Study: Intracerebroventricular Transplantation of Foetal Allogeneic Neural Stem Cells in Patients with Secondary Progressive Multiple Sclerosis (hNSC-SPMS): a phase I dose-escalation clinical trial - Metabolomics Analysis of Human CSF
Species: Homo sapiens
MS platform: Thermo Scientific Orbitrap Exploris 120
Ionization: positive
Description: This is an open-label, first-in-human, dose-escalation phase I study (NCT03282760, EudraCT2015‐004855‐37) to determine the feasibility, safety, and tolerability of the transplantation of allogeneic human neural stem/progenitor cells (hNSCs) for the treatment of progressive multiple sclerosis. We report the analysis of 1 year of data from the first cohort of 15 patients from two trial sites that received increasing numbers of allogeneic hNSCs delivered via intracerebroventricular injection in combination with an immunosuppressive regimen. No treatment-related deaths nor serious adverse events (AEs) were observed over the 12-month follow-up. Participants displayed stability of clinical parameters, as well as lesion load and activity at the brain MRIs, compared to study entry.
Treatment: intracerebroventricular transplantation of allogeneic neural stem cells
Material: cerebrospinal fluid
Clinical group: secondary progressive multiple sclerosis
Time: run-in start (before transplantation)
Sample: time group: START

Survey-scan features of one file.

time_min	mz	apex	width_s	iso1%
3.78	954.3021	1.3e5	1	-
3.78	270.9779	1.3e5	2	-
3.78	952.3038	1.2e5	1	-
3.78	261.1309	9.5e4	5	-
3.78	420.8851	6.4e5	1	-
3.78	556.8602	5.2e5	1	-
3.78	744.8528	4.9e5	2	-
3.78	707.1699	4.7e5	3	63
3.78	488.8727	4.5e5	1	-
3.78	352.8976	4.2e5	1	-
3.78	541.1212	3.9e5	2	43
3.78	676.8648	3.6e5	2	-
3.78	624.8479	3.6e5	1	-
3.78	974.8145	3.1e5	1	-
3.78	218.9198	3.0e5	1	-
3.78	760.8237	2.9e5	1	-
3.78	692.8343	2.8e5	1	-
3.78	490.8697	2.6e5	1	-
3.78	422.8821	2.5e5	1	-
3.78	890.2344	2.3e5	5	-
3.78	825.8403	2.0e5	1	-
3.78	558.8568	1.4e5	1	-
3.78	948.8139	1.4e5	1	-
3.78	812.8386	1.3e5	1	-
3.78	828.8116	1.3e5	1	-
3.78	598.8487	1.1e5	1	-
3.78	383.2043	1.0e5	3	-
3.78	132.0033	9.0e4	1	-
3.78	615.1395	7.7e4	2	-
3.79	472.9021	7.4e5	2	-
3.79	804.8451	2.5e5	1	-
3.79	880.8258	2.4e5	1	-
3.79	636.8802	1.1e5	1	-
3.79	448.1175	9.9e4	5	-
3.79	391.1088	8.8e4	5	-
3.79	543.1005	7.6e5	2	40
3.79	124.0870	5.8e5	1	-
3.79	538.1452	4.2e5	2	-
3.79	536.1654	4.1e5	3	52
3.79	84.0809	2.5e5	2	-
3.79	413.8850	2.4e5	1	-
3.79	118.1228	2.3e5	1	-
3.79	116.1435	2.3e5	2	-
3.79	165.1135	2.1e5	2	-
3.79	242.9255	1.8e5	1	-
3.79	345.8976	1.8e5	1	-
3.79	481.8728	1.4e5	1	-
3.79	813.6853	1.3e5	1	-
3.79	590.2676	1.2e5	2	-
3.79	446.8879	1.1e5	1	-
3.79	249.9153	1.0e5	1	-
3.79	892.2315	1.0e5	3	-
3.79	549.8605	9.5e4	1	-
3.79	372.8818	7.5e5	1	-
3.79	103.9555	6.4e5	1	-
3.79	230.1400	6.2e5	1	-
3.79	130.1591	3.8e5	2	-
3.79	105.9537	3.4e5	1	-
3.79	649.1247	3.2e5	1	45
3.79	213.1418	3.1e5	1	-
3.80	143.9586	7.0e5	1	-
3.80	209.9461	4.3e5	2	-
3.80	354.9320	3.7e5	2	-
3.80	224.9885	2.7e5	7	-
3.80	429.5781	2.4e5	1	-
3.80	95.0440	6.3e5	2	-
3.80	167.9864	6.2e5	2	-
3.80	94.5456	6.1e5	1	-
3.80	188.9785	5.5e5	2	-
3.80	131.0348	4.4e5	1	-
3.80	813.1260	4.4e5	2	76
3.80	123.0405	4.0e5	2	-
3.80	428.5793	3.9e5	2	-
3.80	83.5359	3.3e5	2	-
3.80	143.9809	3.3e5	2	-
3.80	94.5469	3.2e5	2	-
3.80	391.0914	3.1e5	2	-
3.80	291.8847	3.0e5	2	-
3.80	145.9544	3.0e5	2	-
3.80	332.9112	2.9e5	2	-
3.80	78.9990	2.8e5	3	-
3.80	355.8763	2.8e5	2	-
3.80	450.8247	2.7e5	1	-
3.80	307.8997	2.6e5	1	-
3.80	399.0802	2.6e5	1	-
3.80	228.0075	2.3e5	2	-
3.80	168.9195	2.3e5	2	-
3.80	434.5264	2.3e5	2	-
3.80	211.0105	2.3e5	2	-
3.80	74.5305	2.2e5	1	-
3.80	83.0375	2.2e5	2	-
3.80	314.8498	2.0e5	3	-
3.80	128.0193	1.7e5	2	-
3.81	119.5280	6.8e5	2	-
3.81	100.0141	6.6e5	2	-
3.81	226.0121	6.4e5	2	-
3.81	327.9184	6.2e5	1	-
3.81	102.5358	6.0e5	2	-
3.81	184.4854	5.9e5	3	-
3.81	112.5167	5.4e5	2	-
3.81	142.9912	5.0e5	2	-
3.81	117.9596	4.1e5	8	-
3.81	130.0350	3.6e5	1	-
3.81	333.0474	3.4e5	3	-
3.81	185.9969	3.3e5	3	-
3.81	120.0256	3.3e5	3	-
3.81	69.9937	3.0e5	1	-
3.81	108.5177	2.9e5	2	-
3.81	304.9166	2.8e5	2	-
3.81	187.9815	2.7e5	2	-
3.81	434.0259	2.3e5	1	-
3.81	427.5796	1.8e5	1	-
3.81	591.0689	1.7e5	2	-
3.81	119.0295	6.6e5	1	-
3.81	101.5090	6.1e5	2	-
3.81	271.9165	5.7e5	2	-
3.81	248.1476	5.5e5	4	31
3.81	326.9201	5.2e5	3	-
3.81	133.5301	5.0e5	2	-
3.81	420.2900	3.9e5	2	78
3.81	92.5035	3.7e5	2	-
3.81	155.9874	3.6e5	4	-
3.81	113.5184	3.5e5	2	-
3.81	119.5138	3.5e5	4	-
3.81	67.9959	3.2e5	4	-
3.81	338.9064	3.2e5	3	-
3.81	133.0329	3.0e5	3	-
3.81	131.0234	3.0e5	2	-
3.81	114.5585	2.7e5	2	-
3.81	118.0165	2.1e5	4	-
3.81	119.5152	2.0e5	4	-
3.81	539.1462	1.8e5	5	-
3.81	104.0305	1.7e5	2	-
3.81	788.6176	1.7e5	4	-
3.81	175.4801	1.3e5	4	-
3.82	295.8831	7.6e5	2	-
3.82	336.9097	7.6e5	2	-
3.82	178.9907	6.7e5	6	-
3.82	196.0168	6.3e5	4	-
3.82	158.9861	6.1e5	6	-
3.82	97.9689	6.1e5	3	-
3.82	142.9591	6.0e5	4	-
3.82	172.0055	5.9e5	5	-
3.82	433.2977	5.0e5	3	71
3.82	203.0218	4.8e5	4	-
3.82	91.0087	4.8e5	3	-
3.82	175.4919	4.7e5	2	-
3.82	131.0217	4.1e5	1	-
3.82	213.9461	4.0e5	3	-
3.82	421.7716	4.0e5	3	53
3.82	169.9773	3.8e5	4	-
3.82	246.8622	3.6e5	2	-
3.82	259.0286	3.4e5	3	-
3.82	201.9910	3.4e5	4	-
3.82	359.8188	3.3e5	4	35
3.82	154.4856	3.1e5	3	-
3.82	261.4652	2.8e5	4	-
3.82	157.9885	2.4e5	3	-
3.82	107.5175	2.2e5	5	-
3.82	128.9509	1.8e5	4	-
3.82	400.7660	1.7e5	1	-
3.82	101.0101	1.6e5	4	-
3.82	290.9130	1.3e5	2	-
3.82	105.5201	6.6e5	4	-
3.82	302.9162	6.6e5	4	-
3.82	151.9497	6.5e5	2	-
3.82	153.9485	6.2e5	2	-
3.82	188.0004	5.5e5	4	-
3.82	200.9957	5.4e5	4	-
3.82	117.5302	5.4e5	2	-
3.82	407.7558	4.1e5	3	49
3.82	297.8799	4.1e5	1	-
3.82	114.5189	4.0e5	3	-
3.82	183.9822	3.9e5	3	-
3.82	130.9583	3.7e5	2	-
3.82	300.0551	3.3e5	4	63
3.82	167.9634	3.3e5	2	-
3.82	161.9952	3.1e5	3	-
3.82	313.8936	2.9e5	2	-
3.82	249.9572	2.6e5	3	-
3.82	313.9289	2.6e5	4	-
3.82	100.9320	2.4e5	2	-
3.82	303.9043	2.3e5	3	-
3.82	299.8788	2.3e5	2	-
3.82	147.9705	2.3e5	2	-
3.82	333.5475	2.2e5	4	-
3.82	296.5380	2.0e5	5	-
3.82	297.0367	2.0e5	4	-
3.82	225.0605	1.8e5	6	-
3.82	213.0114	1.7e5	3	-
3.82	264.8730	1.5e5	2	-
3.82	456.1681	1.5e5	4	-
3.82	427.2976	1.2e5	3	-
3.82	281.2477	1.0e5	3	-
3.83	175.9805	5.7e5	2	-
3.83	129.5357	5.2e5	4	-
3.83	122.9639	3.8e5	4	-
3.83	157.9739	3.7e5	3	-
3.83	108.0152	3.6e5	6	-
3.83	172.9774	3.0e5	5	-
